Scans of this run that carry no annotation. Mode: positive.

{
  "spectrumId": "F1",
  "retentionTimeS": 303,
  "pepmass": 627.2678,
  "peaks": [[627.273, 999], [439.163, 589], [227.124, 348], [457.178, 282], [625.318, 236], [453.180, 187], [472.190, 187], [369.207, 182], [611.315, 182], [213.110, 174], [399.250, 170], [165.112, 162], [211.129, 162], [612.329, 158]]
}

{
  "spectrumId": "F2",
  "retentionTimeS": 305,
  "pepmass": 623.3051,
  "peaks": [[623.306, 999], [621.356, 184], [435.201, 122], [621.285, 113], [621.419, 93], [283.166, 91], [621.346, 87], [436.201, 81], [209.079, 75], [437.208, 66], [211.071, 59], [603.377, 57], [309.162, 56], [317.147, 56]]
}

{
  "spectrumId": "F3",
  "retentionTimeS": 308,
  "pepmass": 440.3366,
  "peaks": [[440.337, 999], [381.264, 142], [139.074, 131], [410.270, 128], [127.105, 117], [228.109, 117], [211.160, 113], [177.166, 110], [213.115, 110], [261.102, 110], [311.209, 110], [323.318, 106], [218.197, 103], [237.111, 103]]
}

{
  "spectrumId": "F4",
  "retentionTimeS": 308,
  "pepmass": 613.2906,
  "peaks": [[613.291, 999], [425.188, 557], [301.100, 254], [123.089, 150], [133.965, 138], [208.085, 135], [303.111, 131], [453.182, 131], [549.292, 127], [97.107, 123], [99.042, 123], [375.240, 123], [517.215, 123], [599.354, 123]]
}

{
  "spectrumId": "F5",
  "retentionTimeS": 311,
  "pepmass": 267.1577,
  "peaks": [[254.093, 999], [251.143, 888], [177.002, 832], [121.067, 805], [250.163, 749], [222.163, 694], [249.146, 694], [251.170, 694], [191.105, 666], [119.086, 638], [245.083, 583], [154.043, 555], [265.137, 555]]
}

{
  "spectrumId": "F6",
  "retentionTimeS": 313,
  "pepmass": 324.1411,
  "peaks": [[324.139, 999], [277.137, 465], [123.115, 278], [155.030, 241], [189.125, 154], [153.122, 132], [307.188, 117], [109.076, 113], [280.120, 113], [209.124, 110], [157.098, 106], [178.057, 106], [241.080, 106], [289.218, 102]]
}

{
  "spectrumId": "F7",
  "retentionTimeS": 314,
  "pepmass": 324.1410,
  "peaks": [[324.138, 999], [123.118, 235], [155.027, 235], [115.037, 227], [188.050, 212], [247.166, 212], [318.150, 204], [209.112, 197], [255.167, 197], [308.131, 197], [109.063, 182], [315.155, 182], [286.165, 174], [303.090, 174]]
}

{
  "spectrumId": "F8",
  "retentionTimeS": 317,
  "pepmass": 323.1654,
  "peaks": [[323.166, 999], [107.048, 418], [176.082, 368], [202.100, 318], [321.198, 283], [177.090, 249], [85.064, 224], [211.073, 224], [203.106, 209], [121.063, 189], [188.069, 179], [282.124, 179], [237.083, 164], [171.083, 159]]
}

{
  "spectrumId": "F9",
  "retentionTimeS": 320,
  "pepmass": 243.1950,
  "peaks": [[220.100, 999], [227.200, 999], [85.103, 932], [141.130, 932], [182.102, 833], [225.157, 833], [209.088, 699], [165.939, 200]]
}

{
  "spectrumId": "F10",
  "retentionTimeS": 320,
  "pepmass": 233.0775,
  "peaks": [[233.080, 999], [111.072, 263], [189.046, 201], [149.019, 186], [152.053, 178], [213.919, 147], [181.050, 139]]
}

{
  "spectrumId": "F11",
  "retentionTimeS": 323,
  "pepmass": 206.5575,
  "peaks": [[105.033, 999], [204.053, 367], [119.006, 312], [160.994, 293], [194.979, 266], [179.000, 247], [197.010, 247], [195.046, 238], [198.013, 238], [106.037, 183], [184.009, 183], [161.992, 174], [182.974, 174], [181.012, 156]]
}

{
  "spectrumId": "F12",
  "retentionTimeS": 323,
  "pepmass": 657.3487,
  "peaks": [[339.109, 999], [338.108, 701], [337.105, 577], [239.135, 365], [340.113, 322], [343.226, 298], [471.243, 259], [189.109, 255], [365.125, 245], [474.231, 245], [415.237, 230], [347.131, 216], [344.323, 211], [655.407, 207]]
}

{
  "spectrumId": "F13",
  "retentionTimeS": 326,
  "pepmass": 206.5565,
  "peaks": [[105.034, 999], [195.053, 192], [197.011, 192], [179.000, 168], [109.095, 101], [147.992, 94], [161.993, 94], [196.984, 94], [163.114, 87], [204.057, 77], [160.989, 73], [178.976, 73], [145.066, 70], [179.022, 70]]
}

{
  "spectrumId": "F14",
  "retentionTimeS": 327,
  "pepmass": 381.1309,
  "peaks": [[381.133, 999], [379.247, 128], [143.072, 65], [169.143, 62], [119.088, 50], [198.089, 48], [217.158, 48], [257.147, 48], [309.218, 48], [131.088, 45], [153.089, 45], [210.123, 45], [347.125, 45], [231.052, 43]]
}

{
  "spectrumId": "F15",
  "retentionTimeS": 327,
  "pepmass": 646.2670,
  "peaks": [[337.106, 999], [329.169, 338], [331.189, 242], [332.151, 242], [643.398, 242], [330.177, 232], [149.061, 227], [644.296, 197], [219.105, 187], [109.104, 182], [175.147, 182], [194.121, 182], [333.155, 182], [333.221, 172]]
}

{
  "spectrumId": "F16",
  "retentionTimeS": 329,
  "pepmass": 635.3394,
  "peaks": [[635.343, 999], [337.105, 265], [633.356, 202], [599.342, 123], [633.373, 115], [420.185, 109], [616.363, 109], [209.160, 106], [319.196, 106], [337.008, 106], [425.244, 106], [633.318, 106], [249.113, 104], [409.216, 101]]
}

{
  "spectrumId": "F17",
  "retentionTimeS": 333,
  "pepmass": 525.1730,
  "peaks": [[525.174, 999], [106.052, 68], [494.259, 66], [507.325, 61], [510.360, 61], [523.328, 59], [249.184, 57], [350.151, 57], [361.276, 57], [203.075, 55], [221.187, 55], [245.073, 55], [351.191, 55], [211.099, 53]]
}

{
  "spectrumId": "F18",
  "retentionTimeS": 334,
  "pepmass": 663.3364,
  "peaks": [[663.333, 999], [249.105, 191], [475.229, 185], [661.392, 161], [227.126, 152], [226.122, 146], [661.324, 146], [437.215, 134], [293.140, 125], [171.100, 122], [439.231, 119], [320.232, 113], [369.169, 110], [507.254, 110]]
}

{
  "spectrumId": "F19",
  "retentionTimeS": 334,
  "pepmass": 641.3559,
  "peaks": [[227.127, 999], [397.217, 788], [453.246, 770], [163.112, 669], [189.110, 486], [415.228, 449], [639.336, 422], [225.117, 330], [337.196, 293], [370.157, 293], [638.423, 293], [151.116, 284], [227.174, 284], [279.204, 284]]
}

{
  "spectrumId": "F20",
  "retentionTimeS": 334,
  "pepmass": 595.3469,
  "peaks": [[595.340, 999], [593.333, 271], [593.246, 238], [377.198, 224], [387.187, 210], [592.340, 210], [275.124, 196], [227.132, 177], [277.150, 168], [318.179, 159], [387.223, 159], [401.255, 149], [275.205, 145], [593.318, 145]]
}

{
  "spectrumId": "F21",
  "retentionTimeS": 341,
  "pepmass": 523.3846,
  "peaks": [[157.123, 999], [521.347, 823], [520.338, 764], [184.076, 562], [521.277, 395], [175.148, 378], [189.118, 369], [233.186, 369], [184.107, 311], [215.164, 302], [99.083, 294], [335.242, 294], [259.119, 285], [311.162, 285]]
}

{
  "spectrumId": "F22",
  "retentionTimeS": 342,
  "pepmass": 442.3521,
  "peaks": [[442.355, 999], [125.095, 162], [279.122, 154], [85.028, 143], [271.086, 143], [423.331, 140], [288.195, 136], [161.093, 121], [337.177, 121], [433.222, 118], [321.068, 110], [422.123, 110], [240.143, 107], [103.041, 99]]
}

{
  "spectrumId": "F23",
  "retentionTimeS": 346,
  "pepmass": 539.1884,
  "peaks": [[539.188, 999], [537.339, 125], [537.301, 99], [97.066, 90], [520.369, 85], [280.224, 83], [460.493, 83], [163.108, 77], [347.107, 77], [418.150, 77], [495.776, 75], [127.130, 72], [149.099, 72], [217.129, 72]]
}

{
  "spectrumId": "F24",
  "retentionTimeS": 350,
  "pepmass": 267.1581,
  "peaks": [[233.190, 999], [209.087, 891], [138.134, 864], [196.128, 837], [150.128, 675], [249.143, 648], [129.043, 621], [209.110, 567], [161.135, 486], [169.124, 459], [163.009, 405], [210.096, 351], [244.067, 324]]
}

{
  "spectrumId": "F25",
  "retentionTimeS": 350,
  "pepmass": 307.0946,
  "peaks": [[307.095, 999], [123.081, 275], [262.159, 252], [215.145, 229], [289.181, 221], [292.187, 206], [227.166, 198], [231.091, 191], [259.060, 191], [137.092, 183], [151.109, 183], [223.058, 168], [289.216, 168], [159.114, 160]]
}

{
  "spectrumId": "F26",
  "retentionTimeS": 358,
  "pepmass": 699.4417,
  "peaks": [[699.443, 999], [697.441, 103], [250.976, 92], [184.076, 86], [164.117, 79], [511.339, 79], [663.455, 77], [382.232, 75], [461.261, 75], [165.126, 72], [395.232, 72], [696.459, 72], [697.365, 72], [183.113, 70]]
}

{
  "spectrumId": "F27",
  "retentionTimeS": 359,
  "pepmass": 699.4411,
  "peaks": [[699.442, 999], [697.432, 205], [411.228, 104], [227.125, 90], [511.336, 70], [114.066, 68], [667.414, 68], [255.179, 67], [364.201, 65], [319.173, 62], [277.176, 57], [186.079, 55], [504.268, 55], [184.071, 53]]
}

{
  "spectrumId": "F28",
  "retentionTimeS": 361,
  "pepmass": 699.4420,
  "peaks": [[699.444, 999], [697.438, 197], [511.328, 163], [681.439, 121], [696.417, 113], [123.083, 97], [182.134, 97], [413.217, 97], [326.108, 92], [339.229, 92], [357.223, 92], [520.329, 89], [608.106, 89], [512.348, 84]]
}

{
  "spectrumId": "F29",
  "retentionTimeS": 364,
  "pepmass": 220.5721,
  "peaks": [[105.033, 999], [161.097, 593], [215.023, 562], [197.010, 453], [180.006, 336], [209.074, 312], [203.108, 250], [179.006, 242], [160.989, 226], [106.038, 219], [164.983, 195], [219.034, 195], [150.092, 187], [216.015, 187]]
}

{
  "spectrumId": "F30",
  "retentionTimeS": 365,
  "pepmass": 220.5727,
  "peaks": [[105.035, 999], [215.023, 463], [209.065, 264], [219.061, 177], [164.965, 169], [184.008, 151], [163.076, 147], [200.059, 147], [162.098, 143], [105.073, 138], [165.060, 138], [218.070, 138], [203.090, 125], [216.027, 125]]
}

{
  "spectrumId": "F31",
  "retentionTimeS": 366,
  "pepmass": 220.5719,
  "peaks": [[105.033, 999], [215.024, 706], [163.075, 468], [197.010, 333], [106.041, 317], [209.066, 254], [101.026, 238], [200.984, 238], [216.026, 206], [175.021, 198], [160.992, 190], [211.062, 182], [80.942, 174], [218.066, 174]]
}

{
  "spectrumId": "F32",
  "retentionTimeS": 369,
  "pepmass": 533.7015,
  "peaks": [[362.127, 999], [238.127, 320], [325.118, 288], [490.106, 288], [280.076, 272], [167.079, 264], [226.095, 264], [240.144, 264], [395.306, 264], [191.080, 256], [311.215, 256], [379.211, 256], [448.294, 248], [512.253, 248]]
}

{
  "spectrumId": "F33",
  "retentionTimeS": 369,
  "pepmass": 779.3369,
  "peaks": [[437.193, 999], [341.266, 618], [455.199, 587], [421.223, 580], [435.260, 406], [331.214, 331], [375.240, 331], [439.179, 306], [555.249, 281], [355.211, 269], [203.133, 262], [189.048, 250], [357.233, 250], [779.337, 219]]
}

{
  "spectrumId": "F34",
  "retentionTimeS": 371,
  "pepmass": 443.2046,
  "peaks": [[443.204, 999], [363.308, 372], [257.248, 146], [425.277, 138], [97.064, 134], [201.164, 134], [296.142, 134], [364.316, 130], [413.921, 130], [407.246, 125], [381.162, 121], [331.201, 117], [363.255, 117], [295.926, 113]]
}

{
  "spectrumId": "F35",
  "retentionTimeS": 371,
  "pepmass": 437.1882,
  "peaks": [[437.184, 999], [341.260, 686], [435.264, 452], [419.183, 408], [357.253, 339], [99.044, 304], [161.007, 304], [291.136, 304], [421.242, 287], [193.175, 278], [261.180, 278], [402.174, 278], [224.141, 269], [295.214, 269]]
}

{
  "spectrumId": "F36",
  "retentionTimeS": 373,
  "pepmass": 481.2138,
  "peaks": [[481.213, 999], [375.239, 509], [141.016, 229], [207.057, 229], [191.116, 216], [310.209, 204], [401.252, 204], [338.966, 197], [419.271, 197], [202.159, 191], [228.097, 191], [121.065, 185], [151.114, 185], [208.106, 185]]
}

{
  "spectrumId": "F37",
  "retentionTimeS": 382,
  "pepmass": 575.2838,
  "peaks": [[575.284, 999], [495.392, 133], [573.394, 98], [455.340, 96], [89.057, 74], [331.658, 72], [278.224, 70], [442.735, 70], [274.199, 66], [542.342, 66], [153.093, 64], [279.120, 64], [365.136, 64], [239.091, 62]]
}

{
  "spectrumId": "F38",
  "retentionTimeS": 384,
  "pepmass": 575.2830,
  "peaks": [[575.280, 999], [96.089, 324], [573.400, 296], [354.105, 255], [165.062, 248], [339.175, 248], [149.093, 227], [294.697, 227], [496.392, 227], [123.118, 214], [137.097, 214], [281.204, 214], [293.212, 214], [419.204, 214]]
}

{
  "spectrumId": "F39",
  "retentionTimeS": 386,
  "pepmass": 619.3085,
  "peaks": [[619.316, 999], [319.216, 237], [499.358, 188], [539.426, 164], [513.578, 151], [283.055, 147], [424.109, 147], [445.254, 143], [347.200, 139], [233.158, 131], [378.217, 131], [413.331, 131], [422.098, 131], [605.432, 131]]
}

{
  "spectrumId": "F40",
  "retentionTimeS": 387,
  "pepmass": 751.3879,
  "peaks": [[751.388, 999], [631.441, 145], [649.463, 132], [632.451, 124], [623.335, 119], [651.459, 119], [749.458, 114], [453.290, 106], [748.476, 104], [684.365, 96], [403.282, 91], [293.131, 88], [393.172, 88], [384.717, 85]]
}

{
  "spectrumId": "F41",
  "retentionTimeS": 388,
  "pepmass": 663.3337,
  "peaks": [[184.072, 999], [663.337, 378], [543.393, 118], [660.379, 88], [661.377, 84], [185.075, 81], [531.302, 69], [365.192, 65], [337.099, 63], [452.345, 63], [661.438, 63], [627.374, 60], [157.099, 58], [508.302, 58]]
}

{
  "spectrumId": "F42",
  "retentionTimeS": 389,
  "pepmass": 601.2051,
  "peaks": [[601.201, 999], [233.078, 280], [381.095, 148], [599.353, 118], [479.168, 108], [123.045, 102], [462.292, 102], [234.079, 100], [245.067, 97], [215.064, 94], [551.806, 94], [494.282, 83], [95.085, 81], [383.295, 78]]
}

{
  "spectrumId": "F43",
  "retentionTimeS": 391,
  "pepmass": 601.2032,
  "peaks": [[601.208, 999], [233.074, 324], [381.102, 283], [479.175, 186], [203.110, 178], [599.359, 174], [593.924, 158], [382.104, 146], [466.225, 146], [90.065, 138], [245.069, 129], [381.142, 129], [579.084, 129], [407.252, 125]]
}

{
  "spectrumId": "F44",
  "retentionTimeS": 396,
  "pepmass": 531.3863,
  "peaks": [[531.388, 999], [264.153, 131], [439.278, 108], [312.181, 101], [475.312, 101], [328.212, 98], [512.247, 98], [529.349, 98], [262.138, 95], [306.214, 95], [385.215, 95], [387.225, 95], [471.343, 95], [133.095, 91]]
}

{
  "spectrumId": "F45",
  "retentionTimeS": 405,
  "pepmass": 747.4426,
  "peaks": [[445.235, 999], [446.233, 428], [315.093, 237], [389.165, 187], [242.023, 133], [274.190, 126], [403.303, 122], [385.186, 115], [371.145, 108], [451.242, 108], [527.299, 108], [711.491, 108], [179.062, 104], [309.113, 104]]
}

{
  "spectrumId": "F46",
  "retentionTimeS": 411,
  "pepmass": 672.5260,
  "peaks": [[672.526, 999], [173.155, 331], [115.112, 214], [655.493, 111], [174.159, 104], [116.116, 92], [231.198, 91], [117.091, 60], [216.153, 48], [469.325, 48], [670.441, 48], [251.183, 47], [113.098, 44], [175.135, 44]]
}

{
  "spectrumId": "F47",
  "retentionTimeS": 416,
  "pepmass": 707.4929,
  "peaks": [[707.493, 999], [705.430, 196], [390.204, 166], [229.160, 149], [79.052, 140], [421.319, 136], [184.071, 132], [479.230, 132], [179.184, 128], [188.966, 128], [354.158, 123], [465.355, 123], [167.113, 119], [264.181, 119]]
}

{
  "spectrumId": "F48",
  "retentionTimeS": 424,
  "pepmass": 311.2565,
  "peaks": [[311.254, 999], [302.187, 143], [129.091, 139], [193.195, 123], [111.042, 107], [293.294, 107], [231.094, 103], [99.087, 91], [111.080, 91], [295.238, 83], [169.088, 67], [309.147, 24]]
}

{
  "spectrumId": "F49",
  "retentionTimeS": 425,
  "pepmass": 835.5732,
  "peaks": [[835.572, 999], [209.076, 240], [515.255, 221], [312.990, 173], [831.634, 163], [157.094, 154], [241.075, 149], [397.246, 149], [388.102, 144], [429.960, 144], [364.186, 139], [384.165, 135], [492.354, 135], [256.269, 130]]
}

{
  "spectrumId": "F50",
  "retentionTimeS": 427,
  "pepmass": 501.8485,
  "peaks": [[89.058, 999], [133.085, 910], [377.213, 686], [205.004, 552], [117.091, 537], [276.146, 537], [330.735, 537], [433.271, 537], [188.100, 492], [239.254, 492], [177.116, 477], [457.163, 477], [193.134, 462], [286.942, 447]]
}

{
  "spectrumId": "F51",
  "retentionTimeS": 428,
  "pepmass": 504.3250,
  "peaks": [[504.326, 999], [502.382, 473], [465.325, 375], [501.303, 375], [501.376, 348], [195.096, 303], [501.584, 294], [368.772, 285], [397.285, 285], [231.173, 277], [493.844, 268], [404.967, 259], [223.138, 241], [233.105, 241]]
}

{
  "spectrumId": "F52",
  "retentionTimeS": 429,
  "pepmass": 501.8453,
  "peaks": [[501.847, 999], [477.257, 696], [499.372, 678], [167.106, 607], [433.212, 571], [89.060, 535], [99.117, 517], [133.077, 517], [208.130, 517], [364.174, 464], [480.190, 464], [139.013, 446], [421.258, 446], [190.115, 428]]
}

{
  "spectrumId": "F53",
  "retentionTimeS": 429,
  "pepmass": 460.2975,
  "peaks": [[460.299, 999], [133.086, 296], [457.343, 184], [107.064, 164], [307.168, 160], [441.323, 144], [89.058, 136], [421.258, 136], [457.296, 136], [144.074, 124], [285.240, 124], [351.200, 120], [449.306, 120], [207.096, 116]]
}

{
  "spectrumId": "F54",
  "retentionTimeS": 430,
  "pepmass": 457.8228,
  "peaks": [[85.100, 999], [89.059, 917], [351.198, 611], [176.200, 529], [285.230, 494], [113.127, 482], [351.704, 482], [166.091, 470], [307.189, 447], [330.745, 423], [423.325, 423], [153.150, 411], [259.111, 411], [89.105, 400]]
}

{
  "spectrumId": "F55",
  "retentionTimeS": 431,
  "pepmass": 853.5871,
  "peaks": [[853.583, 999], [559.275, 50], [509.145, 45], [515.266, 43], [535.302, 43], [849.628, 43], [221.143, 42], [740.332, 40], [844.519, 39], [227.088, 38], [257.153, 38], [201.153, 37], [367.763, 37], [453.735, 37]]
}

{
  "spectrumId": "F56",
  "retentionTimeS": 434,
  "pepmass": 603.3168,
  "peaks": [[603.316, 999], [523.427, 215], [515.254, 205], [113.136, 200], [203.175, 200], [575.285, 190], [218.098, 174], [430.684, 169], [199.150, 159], [286.284, 159], [287.134, 154], [323.263, 154], [279.195, 149], [437.081, 149]]
}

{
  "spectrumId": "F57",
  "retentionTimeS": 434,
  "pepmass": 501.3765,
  "peaks": [[501.376, 999], [207.131, 162], [227.122, 126], [281.189, 108], [356.317, 105], [460.271, 105], [499.451, 105], [315.172, 97], [334.283, 97], [201.148, 94], [445.325, 94], [441.200, 90], [463.335, 90], [223.081, 87]]
}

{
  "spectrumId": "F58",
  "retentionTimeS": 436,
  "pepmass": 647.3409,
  "peaks": [[647.341, 999], [527.389, 186], [239.085, 129], [528.394, 100], [543.397, 74], [240.025, 70], [190.940, 67], [567.371, 67], [275.309, 58], [267.221, 57], [265.105, 55], [283.115, 55], [439.379, 55], [466.289, 52]]
}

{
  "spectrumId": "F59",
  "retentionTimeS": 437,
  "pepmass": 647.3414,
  "peaks": [[647.342, 999], [527.391, 222], [528.394, 111], [644.945, 77], [193.110, 73], [223.171, 67], [240.090, 67], [455.321, 64], [643.922, 64], [261.139, 62], [149.130, 60], [425.344, 58], [428.216, 58], [645.467, 58]]
}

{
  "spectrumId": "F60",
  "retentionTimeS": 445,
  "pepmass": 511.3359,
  "peaks": [[511.333, 999], [509.367, 387], [133.083, 211], [500.845, 186], [232.132, 181], [107.072, 171], [177.114, 171], [213.019, 171], [99.115, 166], [500.353, 166], [179.141, 151], [217.090, 151], [333.190, 151], [508.893, 146]]
}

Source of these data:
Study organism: Homo sapiens
Mass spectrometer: maXis
Study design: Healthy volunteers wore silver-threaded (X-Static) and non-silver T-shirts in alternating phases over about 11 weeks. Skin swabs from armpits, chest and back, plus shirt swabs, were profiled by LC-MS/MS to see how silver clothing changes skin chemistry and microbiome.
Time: Week 8
Material: shirt swab
Method: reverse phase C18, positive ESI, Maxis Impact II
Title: Lululemon clothes study
Repository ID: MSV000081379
